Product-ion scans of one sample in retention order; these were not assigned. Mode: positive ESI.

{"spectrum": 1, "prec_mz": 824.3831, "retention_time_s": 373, "mzs": [647.3029,619.3049,563.2179,562.2143,553.3356,535.2228,534.2190,516.2099,492.1791,491.1781,474.1642,473.1643,445.1700,441.2514,440.2502,376.1494,358.1362,348.1533,343.1979,314.1466,288.1178,275.1020,247.1063,230.1567,229.1531,217.0789,212.1014], "intensities": [14.1,5.4,8.1,30.3,4.6,5.2,23.7,4.3,14.2,57.6,5.7,18.2,6.3,9.8,55.8,8.3,5.6,4.9,5.7,4.4,9.4,6.2,4.7,12.9,100.0,9.9,20.7]}

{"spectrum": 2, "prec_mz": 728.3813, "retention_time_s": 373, "mzs": [725.4193,605.3110,583.3235,534.2161,508.2762,441.2491,440.2489,409.2075,392.2155,383.2240,382.2220,381.2126,379.1903,344.1917,342.1776,326.1803,310.1359,306.1801,305.0995,296.1977,272.1555,268.2034,262.1030,245.1108,244.1281,233.1272,230.1584,230.1196,229.1549,217.1192,215.1372,212.1031,204.0826,189.0870,183.1521,169.1325], "intensities": [7.8,10.2,20.8,19.6,32.4,14.6,38.3,37.3,8.3,11.7,9.2,12.7,9.6,10.4,9.8,9.1,19.1,10.3,7.6,14.8,7.6,11.2,8.5,69.2,21.0,8.2,20.6,15.0,100.0,11.2,16.1,18.3,7.8,7.8,13.6,37.4]}

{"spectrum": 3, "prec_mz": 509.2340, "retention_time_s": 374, "mzs": [509.2364,426.8315,406.2025,378.1629,363.1631,362.1672,338.2394,337.2140,285.1176,284.1182,283.1248,282.1417,265.1165,259.1657,254.1147,251.0999,245.1070,234.0895,231.1174,229.1522,212.1064,209.1299,205.0984,199.0722,197.1265,189.0880,187.1070,179.1158,157.0934,152.0561,151.1203,147.0815,140.1357,130.0688,120.0767,116.0691], "intensities": [56.4,7.1,7.0,6.0,12.7,100.0,6.3,7.8,6.5,13.5,16.6,10.7,7.9,6.1,7.0,7.6,7.5,8.1,7.8,6.4,7.5,11.2,7.8,6.9,6.7,9.2,9.3,6.9,10.9,9.0,7.3,6.1,5.9,11.5,10.8,16.2]}

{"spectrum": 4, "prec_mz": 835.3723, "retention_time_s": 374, "mzs": [690.3600,652.3639,619.3063,585.2018,584.1993,563.2115,562.2127,534.2220,492.1679,491.1735,473.1692,462.2289,452.1981,440.2521,439.2924,410.2020,365.1714,358.1404,355.1714,344.1836,342.1808,326.1720,288.1158,286.1458,263.1332,246.1122,245.1128,244.1311,230.1568,230.1116,229.1520,229.1039,215.1352,212.1014,167.0810,116.0702], "intensities": [6.1,6.1,7.3,6.5,10.2,7.9,13.8,15.0,6.0,30.2,11.3,12.5,6.8,30.7,6.3,8.7,6.1,7.4,6.3,7.2,6.2,8.3,6.8,6.6,8.7,8.9,26.9,13.2,19.0,9.1,100.0,6.1,11.5,18.2,6.8,6.7]}

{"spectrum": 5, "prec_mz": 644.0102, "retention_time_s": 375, "mzs": [644.0029,642.2284,641.2226,544.1840,534.2309,479.2380,383.1777,369.2003,360.1862,353.1594,335.1706,326.1237,303.1251,295.1284,277.1115,270.1043,262.1013,244.1310,235.1046,233.1308,230.1146,229.1541,217.1181,217.0770,205.1037,202.0849,201.1381,196.0757,195.0747,183.1501,183.1132,167.0800,136.0744,130.0489,120.0746,116.0720], "intensities": [15.0,11.5,14.9,9.2,8.0,8.5,8.0,8.1,7.8,15.1,13.2,7.9,7.8,9.5,9.3,8.9,16.9,26.4,7.7,8.2,10.4,31.0,7.7,8.2,9.3,8.8,8.0,8.0,87.8,20.9,9.9,100.0,9.3,8.9,8.3,9.7]}

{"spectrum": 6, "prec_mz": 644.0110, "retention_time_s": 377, "mzs": [644.0140,642.3083,641.2233,584.3315,496.1894,403.1936,382.1635,381.1580,379.1194,354.1607,353.1581,265.0939,262.0994,252.1316,245.1152,245.0737,244.1289,244.0927,230.1150,229.1533,217.1222,215.1380,202.0898,196.0772,195.0754,185.0619,183.1487,177.1025,167.0800,166.0841,160.0923,148.0649,147.0773,133.0909,131.0666,116.0709], "intensities": [24.8,10.4,16.7,6.9,7.9,7.0,18.7,25.2,9.2,10.1,10.0,6.5,45.8,12.1,15.2,17.3,16.9,13.0,32.0,27.4,6.5,8.6,6.7,25.8,100.0,7.4,8.0,6.5,55.4,13.5,7.6,9.6,8.7,6.5,7.8,11.4]}

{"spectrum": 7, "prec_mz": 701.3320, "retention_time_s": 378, "mzs": [647.2996,644.0164,629.2642,619.3017,535.2197,534.2182,527.2361,516.2006,482.1924,470.2070,441.2570,440.2516,343.1908,326.1920,325.1788,317.1185,316.1158,314.1404,309.1501,297.1013,289.1177,288.1211,245.1084,245.0729,244.1319,230.1587,230.1139,229.1548,227.0648,217.1168,215.1369,212.1014,195.0749,177.1165,167.0811,157.0969], "intensities": [15.7,9.5,5.3,5.6,9.6,16.7,4.8,6.5,11.6,5.4,10.3,27.6,6.8,4.9,6.5,8.6,24.2,5.3,8.1,7.3,6.7,11.1,11.9,25.4,12.9,18.0,13.2,100.0,20.0,6.3,8.6,28.3,6.2,6.7,9.7,5.2]}

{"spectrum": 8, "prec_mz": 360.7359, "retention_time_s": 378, "mzs": [359.2050,332.1670,316.6630,297.1354,292.2167,282.2308,281.2213,273.0667,266.1483,263.1409,257.0444,254.2277,253.2261,245.0915,244.1276,232.0914,229.0913,228.1066,227.0997,227.0064,203.1430,201.1243,200.1648,183.1503,182.0826,170.1224,170.0614,169.1322,169.0756,155.1685,154.1549,150.0881,147.0746,141.1488,140.1454,123.0937], "intensities": [5.3,8.2,4.9,8.7,4.9,6.8,69.8,5.8,4.9,6.1,6.1,12.8,100.0,4.9,26.3,8.0,5.4,7.0,13.3,4.9,5.3,5.6,10.1,5.0,5.6,6.3,8.5,8.5,4.9,7.3,31.7,8.1,22.5,10.7,30.9,4.8]}

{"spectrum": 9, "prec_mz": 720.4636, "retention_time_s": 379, "mzs": [638.3584,584.3208,583.3300,534.2211,478.3453,477.3450,472.2924,455.2607,440.2454,378.2746,344.1806,342.1860,298.1603,282.2237,281.2232,281.0927,261.1240,253.2301,245.1196,244.1285,230.1567,230.1115,229.1532,227.1014,217.1352,216.1453,215.1376,199.1062,197.1301,186.1235,185.0891,169.1347,154.1477,147.0768,140.1441,130.0450], "intensities": [8.4,11.3,13.4,5.5,6.8,14.9,5.5,6.6,19.0,17.4,11.9,12.2,6.2,13.7,58.6,5.5,5.1,36.9,9.2,100.0,12.5,11.0,28.4,6.3,7.2,5.3,6.3,8.4,5.0,5.1,6.5,7.6,5.0,6.3,10.3,8.0]}

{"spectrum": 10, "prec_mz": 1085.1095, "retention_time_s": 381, "mzs": [1033.6178,1032.6146,928.5154,927.5020,926.5017,848.4521,639.3569,638.3487,619.3508,585.3267,584.3304,583.3220,537.3009,472.2426,345.1851,344.1809,245.1120,227.1013], "intensities": [8.4,10.3,4.3,13.7,29.2,11.8,5.9,13.7,4.1,5.0,6.8,26.5,8.4,10.7,16.3,100.0,5.3,10.5]}

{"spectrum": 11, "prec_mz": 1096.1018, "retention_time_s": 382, "mzs": [1092.5889,1032.6244,948.4887,927.5086,926.5158,848.4644,827.4431,715.3457,682.3963,639.3558,638.3487,627.3468,625.3355,620.3470,605.2925,594.3040,584.3145,583.3170,512.2477,504.2480,472.2435,455.2344,440.2523,409.2427,359.1526,355.1659,345.1858,344.1812,312.1931,309.1956,302.1684,274.0890,247.1238,245.1073,230.1089,227.1067], "intensities": [6.8,7.9,9.7,7.9,14.7,6.5,14.7,6.8,6.5,16.1,11.9,6.5,15.9,7.3,7.3,7.2,7.2,10.2,14.1,7.0,9.2,6.9,10.5,8.3,8.9,6.1,39.8,100.0,7.0,6.5,6.1,7.6,6.5,9.9,7.6,12.1]}

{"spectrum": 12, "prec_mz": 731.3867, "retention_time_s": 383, "mzs": [635.3480,584.3264,583.3235,555.3201,537.2822,536.2688,508.2830,455.2588,441.2510,440.2548,438.2043,437.2023,410.2051,409.2094,406.1921,353.2280,344.1756,338.1302,308.1908,296.1925,267.1378,261.1279,247.1262,246.1152,245.1129,244.1226,244.0997,230.1546,230.1120,229.1546,227.1026,212.1040,211.1409,203.1016,183.1463,169.1363], "intensities": [14.1,17.1,51.9,9.8,10.3,45.4,12.7,27.6,10.9,17.2,11.7,37.1,11.9,9.4,18.0,9.6,11.8,14.0,12.7,14.6,15.1,9.8,10.0,29.3,100.0,17.2,9.5,9.4,9.5,85.2,15.3,22.9,9.7,14.8,12.5,11.2]}

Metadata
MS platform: maXis
Preparation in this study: Supernatant adsorbed on XAD16 resin (4 h shaking), eluted with methanol, freeze-dried, resuspended; UPLC C18 (Kinetex 50x2.1 mm), maXis Q-TOF, ESI positive.
Study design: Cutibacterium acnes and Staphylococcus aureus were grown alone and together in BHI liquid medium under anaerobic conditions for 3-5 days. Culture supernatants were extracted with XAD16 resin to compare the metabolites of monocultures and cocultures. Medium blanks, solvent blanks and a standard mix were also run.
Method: C18 reversed phase, ESI positive, maXis Q-TOF
Run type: medium control
Medium: BHI liquid medium
Dataset: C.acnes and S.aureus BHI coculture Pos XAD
